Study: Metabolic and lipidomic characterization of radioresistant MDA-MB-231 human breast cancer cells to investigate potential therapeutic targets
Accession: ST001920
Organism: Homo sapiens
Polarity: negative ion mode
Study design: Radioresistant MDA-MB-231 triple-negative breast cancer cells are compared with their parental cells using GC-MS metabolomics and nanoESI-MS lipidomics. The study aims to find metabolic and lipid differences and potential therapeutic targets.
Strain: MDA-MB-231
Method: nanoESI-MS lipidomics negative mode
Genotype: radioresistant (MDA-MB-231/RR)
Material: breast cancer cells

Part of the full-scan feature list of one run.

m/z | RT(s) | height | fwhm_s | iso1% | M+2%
593.4 | 1 | 5.4e3 | 5 | - | -
575.8 | 1 | 3.9e3 | 2 | - | -
568.5 | 1 | 4.4e3 | 1 | - | -
806.5 | 2 | 3.9e3 | 2 | - | -
790.5 | 2 | 3.9e3 | 1 | 66 | -
1069.5 | 2 | 2.9e3 | 4 | - | -
538.8 | 2 | 5.4e3 | 1 | 45 | -
559.0 | 2 | 6.6e3 | 1 | - | -
831.6 | 2 | 3.4e3 | 2 | - | -
561.6 | 2 | 6.2e3 | 2 | - | -
589.7 | 2 | 3.4e3 | 1 | - | -
549.1 | 2 | 3.0e3 | 3 | - | -
601.2 | 2 | 2.9e3 | 2 | - | -
784.7 | 2 | 4.1e3 | 1 | - | -
809.8 | 2 | 3.6e3 | 3 | - | -
606.8 | 3 | 6.1e3 | 8 | - | -
615.5 | 3 | 4.5e3 | 3 | - | -
666.4 | 3 | 4.2e3 | 1 | - | -
559.5 | 3 | 3.8e3 | 1 | - | -
1068.2 | 3 | 3.4e3 | 2 | - | -
883.6 | 3 | 3.0e3 | 4 | - | -
534.3 | 3 | 4.1e3 | 2 | - | -
575.3 | 3 | 3.3e3 | 6 | - | -
721.5 | 3 | 3.0e3 | 4 | - | -
1061.5 | 3 | 3.0e3 | 13 | - | -
589.2 | 3 | 3.0e3 | 2 | - | -
551.1 | 3 | 2.9e3 | 1 | - | -
561.7 | 3 | 7.0e3 | 1 | - | -
568.1 | 3 | 7.0e3 | 8 | - | -
587.8 | 3 | 5.2e3 | 5 | - | -
510.0 | 3 | 2.8e3 | 4 | - | -
578.3 | 3 | 6.6e3 | 4 | - | -
568.5 | 3 | 5.4e3 | 1 | - | -
616.2 | 3 | 6.3e3 | 1 | - | -
784.0 | 3 | 4.6e3 | 14 | - | -
511.0 | 3 | 4.2e3 | 4 | - | -
639.8 | 3 | 3.6e3 | 3 | - | -
759.7 | 3 | 6.3e3 | 2 | 76 | -
595.8 | 3 | 5.4e3 | 5 | - | -
790.0 | 3 | 3.5e3 | 4 | - | -
833.6 | 3 | 3.5e3 | 6 | - | -
549.1 | 3 | 3.2e3 | 17 | - | -
667.3 | 3 | 3.1e3 | 2 | - | -
762.7 | 3 | 2.8e3 | 1 | - | -
582.4 | 4 | 6.4e3 | 10 | - | -
806.3 | 4 | 4.6e3 | 8 | - | -
560.4 | 4 | 4.4e3 | 2 | - | -
580.6 | 4 | 3.9e3 | 2 | - | -
810.6 | 4 | 2.8e3 | 2 | - | -
608.8 | 4 | 6.3e3 | 3 | - | -
549.7 | 4 | 3.5e3 | 3 | - | -
886.3 | 4 | 3.1e3 | 2 | - | -
1036.0 | 4 | 2.8e3 | 1 | - | -
509.1 | 4 | 5.7e3 | 7 | - | -
592.6 | 4 | 4.3e3 | 2 | - | -
784.7 | 4 | 3.7e3 | 2 | - | -
809.4 | 4 | 3.6e3 | 1 | - | -
644.0 | 4 | 3.1e3 | 5 | - | -
539.0 | 4 | 5.6e3 | 3 | - | -
593.5 | 4 | 4.6e3 | 1 | - | -
1040.4 | 4 | 3.5e3 | 3 | - | -
533.2 | 4 | 3.2e3 | 8 | - | -
577.3 | 4 | 4.0e3 | 5 | - | -
642.3 | 4 | 3.4e3 | 3 | - | -
1066.7 | 5 | 5.5e3 | 8 | - | -
632.0 | 5 | 4.8e3 | 5 | - | -
560.2 | 5 | 4.7e3 | 5 | - | -
719.6 | 5 | 4.3e3 | 4 | - | -
750.6 | 5 | 3.7e3 | 5 | 59 | -
861.7 | 5 | 3.3e3 | 4 | 63 | -
1039.5 | 5 | 2.8e3 | 5 | - | -
761.3 | 5 | 6.8e3 | 8 | - | -
609.6 | 5 | 6.6e3 | 17 | - | -
611.7 | 5 | 5.5e3 | 3 | - | -
511.0 | 5 | 4.4e3 | 7 | - | -
1066.7 | 5 | 3.5e3 | 2 | - | -
634.0 | 5 | 3.5e3 | 10 | - | -
1039.8 | 5 | 3.4e3 | 13 | - | -
746.5 | 5 | 3.2e3 | 2 | - | -
844.4 | 5 | 3.0e3 | 9 | - | -
556.0 | 5 | 2.9e3 | 3 | - | -
609.6 | 5 | 5.5e3 | 6 | - | -
540.1 | 5 | 3.8e3 | 7 | - | -
1089.6 | 5 | 3.1e3 | 3 | 75 | -
656.2 | 5 | 3.1e3 | 12 | - | -
1012.4 | 5 | 2.8e3 | 5 | - | -
614.2 | 5 | 5.7e3 | 4 | - | -
863.6 | 5 | 4.1e3 | 6 | - | -
556.5 | 5 | 3.5e3 | 6 | - | -
775.6 | 5 | 3.4e3 | 7 | - | -
836.4 | 5 | 3.3e3 | 8 | - | -
820.5 | 5 | 3.1e3 | 3 | - | -
578.1 | 5 | 7.0e3 | 7 | - | -
561.7 | 5 | 6.9e3 | 3 | - | -
766.4 | 5 | 4.3e3 | 2 | - | -
816.1 | 5 | 3.1e3 | 5 | - | -
1039.7 | 5 | 3.1e3 | 1 | - | -
745.7 | 5 | 3.1e3 | 2 | - | -
616.5 | 5 | 7.0e3 | 3 | - | -
887.6 | 5 | 6.1e3 | 4 | - | -
632.2 | 5 | 5.0e3 | 10 | - | -
758.3 | 5 | 4.7e3 | 4 | - | -
534.4 | 5 | 3.9e3 | 3 | - | -
581.9 | 5 | 3.9e3 | 3 | - | -
666.2 | 5 | 6.5e3 | 4 | - | -
592.1 | 5 | 5.6e3 | 4 | - | -
810.3 | 5 | 3.7e3 | 7 | - | -
774.6 | 5 | 3.5e3 | 5 | - | -
532.7 | 5 | 2.9e3 | 4 | - | -
598.2 | 6 | 4.6e3 | 2 | - | -
579.3 | 6 | 4.0e3 | 3 | - | -
1040.5 | 6 | 3.7e3 | 7 | - | -
1060.7 | 6 | 3.3e3 | 12 | - | -
641.2 | 6 | 2.9e3 | 5 | - | -
1063.2 | 6 | 2.8e3 | 2 | - | -
792.6 | 6 | 2.8e3 | 3 | 61 | -
576.1 | 6 | 5.3e3 | 5 | - | -
1041.6 | 6 | 3.9e3 | 4 | - | -
1030.9 | 6 | 3.1e3 | 3 | - | -
629.9 | 6 | 2.9e3 | 5 | - | -
537.8 | 6 | 4.7e3 | 7 | - | -
864.7 | 6 | 3.5e3 | 1 | 73 | -
861.8 | 6 | 3.0e3 | 2 | - | -
595.3 | 6 | 6.2e3 | 5 | - | -
592.1 | 6 | 5.7e3 | 4 | - | -
577.5 | 6 | 4.3e3 | 3 | - | -
774.4 | 6 | 3.7e3 | 5 | - | -
888.6 | 6 | 3.4e3 | 5 | - | -
642.0 | 6 | 3.4e3 | 5 | - | -
1040.8 | 6 | 3.2e3 | 1 | - | -
604.8 | 6 | 3.0e3 | 2 | - | -
1059.7 | 6 | 2.8e3 | 7 | 85 | -
557.0 | 6 | 5.1e3 | 7 | - | -
580.4 | 6 | 4.9e3 | 2 | - | -
569.2 | 6 | 3.3e3 | 8 | - | -
819.7 | 6 | 3.2e3 | 1 | - | -
606.1 | 6 | 4.6e3 | 5 | - | -
744.6 | 6 | 3.0e3 | 4 | - | -
759.6 | 6 | 6.8e3 | 4 | - | -
818.4 | 6 | 5.7e3 | 4 | - | -
567.2 | 6 | 5.2e3 | 4 | - | -
549.0 | 6 | 3.1e3 | 5 | - | -
812.3 | 6 | 2.9e3 | 4 | - | -
757.9 | 6 | 4.9e3 | 5 | - | -
587.8 | 6 | 4.4e3 | 4 | - | -
806.1 | 6 | 3.6e3 | 3 | - | -
1042.5 | 6 | 3.3e3 | 6 | - | -
510.0 | 6 | 3.1e3 | 9 | - | -
552.5 | 6 | 3.1e3 | 2 | - | -
655.8 | 6 | 2.9e3 | 9 | - | -
535.8 | 7 | 6.4e3 | 7 | - | -
560.6 | 7 | 6.3e3 | 4 | - | -
559.6 | 7 | 4.0e3 | 2 | - | -
599.7 | 7 | 3.9e3 | 4 | 61 | -
777.5 | 7 | 2.8e3 | 6 | - | -
1030.2 | 7 | 2.8e3 | 4 | - | -
552.2 | 7 | 4.4e3 | 8 | - | -
783.6 | 7 | 3.4e3 | 4 | - | -
588.5 | 7 | 3.3e3 | 3 | - | -
628.0 | 7 | 3.0e3 | 3 | - | -
589.6 | 7 | 2.8e3 | 2 | - | -
539.2 | 7 | 7.1e3 | 7 | - | -
612.1 | 7 | 6.8e3 | 5 | - | -
624.1 | 7 | 4.4e3 | 5 | - | -
721.5 | 7 | 3.6e3 | 5 | - | -
776.6 | 7 | 3.3e3 | 5 | - | -
604.3 | 7 | 2.9e3 | 5 | - | -
693.6 | 7 | 2.8e3 | 5 | - | -
1043.6 | 7 | 2.8e3 | 3 | - | -
667.2 | 7 | 3.8e3 | 3 | 46 | -
636.8 | 7 | 2.9e3 | 2 | - | -
1027.8 | 7 | 2.8e3 | 3 | - | -
599.9 | 7 | 5.4e3 | 9 | - | -
598.0 | 7 | 4.6e3 | 7 | - | -
550.4 | 7 | 3.8e3 | 3 | - | -
819.7 | 7 | 3.5e3 | 1 | - | -
1059.2 | 7 | 3.4e3 | 7 | - | -
716.5 | 7 | 3.0e3 | 4 | - | -
1069.8 | 7 | 2.9e3 | 1 | - | -
511.4 | 7 | 2.8e3 | 1 | - | -
613.9 | 7 | 5.3e3 | 6 | - | -
631.1 | 7 | 4.6e3 | 3 | - | -
618.1 | 7 | 4.2e3 | 10 | - | -
766.5 | 7 | 3.9e3 | 4 | - | -
549.4 | 7 | 3.2e3 | 5 | - | -
1041.5 | 7 | 3.1e3 | 9 | - | -
809.4 | 7 | 5.0e3 | 6 | - | -
582.1 | 7 | 4.7e3 | 2 | - | -
622.1 | 7 | 2.9e3 | 8 | - | -
580.2 | 7 | 6.6e3 | 6 | - | -
595.0 | 7 | 6.4e3 | 2 | - | -
583.4 | 7 | 6.2e3 | 2 | - | -
748.5 | 7 | 5.6e3 | 4 | - | -
833.5 | 7 | 4.0e3 | 6 | - | -
636.2 | 7 | 2.9e3 | 5 | - | -
624.5 | 7 | 2.8e3 | 1 | - | -
599.2 | 8 | 3.3e3 | 6 | - | -
1039.0 | 8 | 2.9e3 | 6 | - | -
580.7 | 8 | 4.1e3 | 2 | - | -
836.6 | 8 | 3.4e3 | 6 | 65 | -
1012.7 | 8 | 3.0e3 | 6 | 92 | -
1087.5 | 8 | 3.0e3 | 7 | - | -
1063.5 | 8 | 3.0e3 | 4 | - | -
886.7 | 8 | 6.7e3 | 2 | - | -
595.3 | 8 | 6.3e3 | 5 | - | -
762.0 | 8 | 4.6e3 | 5 | - | -
592.5 | 8 | 4.0e3 | 1 | - | -
783.7 | 8 | 4.0e3 | 6 | - | -
577.1 | 8 | 3.9e3 | 2 | - | -
1068.7 | 8 | 3.2e3 | 4 | - | -
861.7 | 8 | 3.2e3 | 2 | - | -
591.2 | 8 | 3.1e3 | 5 | - | -
1039.3 | 8 | 3.0e3 | 13 | - | -
550.1 | 8 | 5.5e3 | 15 | - | -
598.2 | 8 | 4.5e3 | 4 | - | -
593.1 | 8 | 4.5e3 | 4 | - | -
759.2 | 8 | 4.1e3 | 2 | - | -
1089.1 | 8 | 3.6e3 | 1 | - | -
774.4 | 8 | 3.5e3 | 5 | - | -
1041.2 | 8 | 3.3e3 | 5 | - | -
866.5 | 8 | 3.2e3 | 6 | - | -
628.5 | 8 | 3.0e3 | 3 | 54 | -
805.7 | 8 | 4.4e3 | 10 | - | -
1069.4 | 8 | 3.5e3 | 1 | - | -
533.9 | 8 | 3.2e3 | 6 | - | -
1042.9 | 8 | 3.0e3 | 3 | - | -
558.4 | 8 | 5.1e3 | 4 | - | -
577.6 | 8 | 4.5e3 | 4 | - | -
749.5 | 8 | 4.0e3 | 2 | - | -
833.3 | 8 | 3.8e3 | 8 | - | -
804.3 | 8 | 3.3e3 | 7 | - | -
1061.9 | 8 | 3.0e3 | 5 | 94 | -
592.1 | 8 | 6.9e3 | 6 | - | -
864.6 | 8 | 3.7e3 | 5 | - | -
764.4 | 8 | 3.5e3 | 6 | - | -
846.4 | 8 | 3.4e3 | 6 | - | -
1086.1 | 8 | 3.0e3 | 7 | - | -
644.0 | 8 | 2.9e3 | 7 | - | -
639.3 | 8 | 2.8e3 | 9 | - | -
886.6 | 8 | 6.3e3 | 8 | - | -
818.4 | 8 | 5.9e3 | 6 | 53 | -
719.6 | 8 | 4.7e3 | 4 | - | -
534.4 | 8 | 4.6e3 | 2 | - | -
595.7 | 8 | 4.5e3 | 3 | - | -
579.4 | 8 | 4.5e3 | 2 | - | -
888.6 | 8 | 3.5e3 | 7 | - | -
1087.9 | 8 | 2.8e3 | 5 | - | -
785.0 | 9 | 5.5e3 | 4 | - | -
806.5 | 9 | 4.6e3 | 5 | - | -
863.8 | 9 | 3.8e3 | 4 | - | -
792.4 | 9 | 3.4e3 | 3 | - | -
617.6 | 9 | 3.3e3 | 2 | - | -
744.6 | 9 | 2.8e3 | 4 | - | -
610.2 | 9 | 6.7e3 | 1 | - | -
617.2 | 9 | 4.5e3 | 7 | - | -
1040.6 | 9 | 3.9e3 | 5 | - | -
640.4 | 9 | 2.9e3 | 2 | - | -
1028.6 | 9 | 2.8e3 | 7 | - | -
566.3 | 9 | 6.6e3 | 1 | - | -
887.6 | 9 | 6.0e3 | 5 | - | -
806.8 | 9 | 4.6e3 | 8 | - | -
581.1 | 9 | 4.0e3 | 12 | - | -
1060.3 | 9 | 3.2e3 | 9 | - | -
551.7 | 9 | 3.1e3 | 6 | - | -
637.1 | 9 | 2.8e3 | 7 | - | -
748.6 | 9 | 6.7e3 | 3 | 59 | -
536.4 | 9 | 5.7e3 | 1 | - | -
844.4 | 9 | 2.9e3 | 5 | - | -
764.5 | 9 | 2.9e3 | 11 | - | -
750.5 | 9 | 4.0e3 | 9 | - | -
1064.3 | 9 | 3.0e3 | 9 | - | -
553.1 | 9 | 2.8e3 | 5 | - | -
1060.0 | 9 | 2.8e3 | 4 | - | -
611.3 | 9 | 6.8e3 | 6 | - | -
666.2 | 9 | 5.7e3 | 3 | - | -
580.0 | 9 | 5.3e3 | 3 | - | -
606.2 | 9 | 4.5e3 | 7 | - | -
776.8 | 9 | 3.6e3 | 4 | - | -
642.1 | 9 | 3.5e3 | 10 | - | -
622.1 | 9 | 3.5e3 | 6 | - | -
1041.8 | 9 | 3.1e3 | 2 | - | -
716.6 | 9 | 3.0e3 | 7 | - | -
608.8 | 9 | 6.5e3 | 3 | - | -
576.1 | 9 | 5.5e3 | 7 | - | -
1038.4 | 9 | 4.4e3 | 2 | - | -
775.5 | 9 | 3.9e3 | 10 | - | -
593.1 | 9 | 3.7e3 | 5 | - | -
1088.7 | 9 | 3.6e3 | 7 | 107 | -
630.8 | 9 | 3.3e3 | 3 | - | -
887.2 | 9 | 3.0e3 | 1 | - | -
761.4 | 9 | 6.3e3 | 6 | - | -
757.9 | 9 | 5.0e3 | 6 | - | -
567.5 | 9 | 4.9e3 | 4 | - | -
766.6 | 9 | 4.2e3 | 5 | - | -
552.3 | 9 | 3.5e3 | 1 | - | -
1069.7 | 9 | 3.2e3 | 4 | - | -
569.2 | 9 | 3.1e3 | 9 | - | -
635.9 | 9 | 2.8e3 | 4 | - | -
718.5 | 10 | 6.3e3 | 6 | - | -
790.3 | 10 | 6.3e3 | 6 | - | -
539.1 | 10 | 6.1e3 | 2 | - | -
615.6 | 10 | 5.9e3 | 4 | - | -
591.1 | 10 | 3.9e3 | 4 | - | -
834.4 | 10 | 3.7e3 | 8 | - | -
591.4 | 10 | 3.5e3 | 3 | - | -
597.7 | 10 | 3.3e3 | 2 | - | -
819.7 | 10 | 3.1e3 | 2 | - | -
580.2 | 10 | 5.6e3 | 9 | - | -
597.3 | 10 | 5.3e3 | 7 | - | -
1067.7 | 10 | 4.7e3 | 4 | - | -
639.6 | 10 | 3.5e3 | 13 | - | -
746.5 | 10 | 3.1e3 | 6 | - | -
532.9 | 10 | 2.9e3 | 3 | - | -
751.5 | 10 | 2.8e3 | 3 | - | -
784.3 | 10 | 5.0e3 | 2 | - | -
626.4 | 10 | 3.4e3 | 6 | 53 | -
1058.0 | 10 | 2.9e3 | 3 | - | -
587.8 | 10 | 4.8e3 | 7 | - | -
887.7 | 10 | 4.8e3 | 2 | - | -
819.4 | 10 | 4.7e3 | 15 | - | -
540.1 | 10 | 4.0e3 | 5 | - | -
774.5 | 10 | 3.9e3 | 7 | - | -
810.3 | 10 | 3.9e3 | 10 | - | -
722.5 | 10 | 3.6e3 | 5 | 50 | -
773.4 | 10 | 3.3e3 | 1 | - | -
764.7 | 10 | 3.2e3 | 1 | - | -
759.5 | 10 | 5.6e3 | 5 | - | -
1066.5 | 10 | 4.4e3 | 15 | - | -
591.6 | 10 | 4.2e3 | 5 | - | -
637.3 | 10 | 3.2e3 | 4 | - | -
816.6 | 10 | 3.2e3 | 5 | 72 | -
621.1 | 10 | 2.8e3 | 2 | - | -
568.2 | 10 | 6.8e3 | 7 | - | -
583.1 | 10 | 6.2e3 | 3 | - | -
611.8 | 10 | 5.9e3 | 3 | - | -
593.3 | 10 | 4.8e3 | 6 | - | -
615.1 | 10 | 4.7e3 | 16 | - | -
575.7 | 10 | 4.0e3 | 2 | - | -
667.2 | 10 | 3.9e3 | 4 | 64 | -
582.3 | 11 | 5.9e3 | 6 | - | -
614.2 | 11 | 5.9e3 | 4 | - | -
549.9 | 11 | 4.1e3 | 1 | - | -
834.1 | 11 | 3.6e3 | 4 | - | -
721.6 | 11 | 3.5e3 | 9 | - | -
1036.5 | 11 | 3.1e3 | 3 | - | -
579.7 | 11 | 3.1e3 | 3 | - | -
1086.5 | 11 | 2.8e3 | 13 | - | -
783.4 | 11 | 2.8e3 | 2 | - | -
607.6 | 11 | 3.8e3 | 2 | - | -
1070.4 | 11 | 3.6e3 | 5 | - | -
1061.1 | 11 | 3.1e3 | 5 | - | -
790.5 | 11 | 6.3e3 | 3 | 44 | -
790.2 | 11 | 4.6e3 | 9 | 59 | -
509.2 | 11 | 4.4e3 | 7 | - | -
1068.3 | 11 | 3.9e3 | 22 | - | -
614.6 | 11 | 3.6e3 | 2 | - | -
1065.5 | 11 | 3.6e3 | 6 | - | -
638.1 | 11 | 3.4e3 | 12 | - | -
792.5 | 11 | 3.0e3 | 7 | - | -
746.5 | 11 | 2.8e3 | 2 | - | -
863.6 | 11 | 5.4e3 | 9 | - | -
1066.1 | 11 | 4.1e3 | 4 | - | -
861.5 | 11 | 3.8e3 | 3 | - | -
631.7 | 11 | 3.3e3 | 7 | - | -
1038.0 | 11 | 3.0e3 | 19 | 94 | -
508.4 | 11 | 2.9e3 | 6 | - | -
867.4 | 11 | 2.8e3 | 1 | - | -
1068.8 | 11 | 4.8e3 | 1 | - | -
556.4 | 11 | 4.3e3 | 1 | - | -
812.4 | 11 | 2.8e3 | 4 | - | -
776.5 | 11 | 2.8e3 | 5 | - | -
595.2 | 11 | 6.4e3 | 9 | - | -
576.2 | 11 | 5.1e3 | 5 | - | -
511.1 | 11 | 4.2e3 | 1 | - | -
802.4 | 11 | 3.2e3 | 2 | - | -
628.2 | 11 | 3.0e3 | 17 | - | -
834.6 | 11 | 4.5e3 | 5 | - | -
640.1 | 11 | 4.0e3 | 15 | - | -
1064.6 | 11 | 3.4e3 | 7 | - | -
577.1 | 11 | 3.4e3 | 7 | - | -
636.1 | 11 | 3.0e3 | 3 | - | -
604.9 | 11 | 3.0e3 | 7 | - | -
1042.5 | 11 | 3.0e3 | 8 | 87 | -
510.4 | 11 | 2.9e3 | 9 | - | -
533.0 | 11 | 2.8e3 | 5 | - | -
748.5 | 11 | 5.4e3 | 3 | - | -
623.1 | 11 | 3.1e3 | 4 | - | -
622.2 | 11 | 2.9e3 | 7 | - | -
631.0 | 12 | 4.3e3 | 8 | - | -
836.5 | 12 | 3.6e3 | 4 | 56 | -
552.6 | 12 | 3.0e3 | 3 | - | -
830.7 | 12 | 2.8e3 | 6 | - | -
719.6 | 12 | 4.3e3 | 8 | - | -
626.1 | 12 | 4.1e3 | 10 | - | -
633.5 | 12 | 2.8e3 | 4 | - | -
609.2 | 12 | 7.1e3 | 4 | - | -
592.1 | 12 | 5.5e3 | 6 | - | -
784.2 | 12 | 4.2e3 | 2 | - | -
865.6 | 12 | 3.8e3 | 2 | - | -
831.5 | 12 | 3.6e3 | 6 | - | -
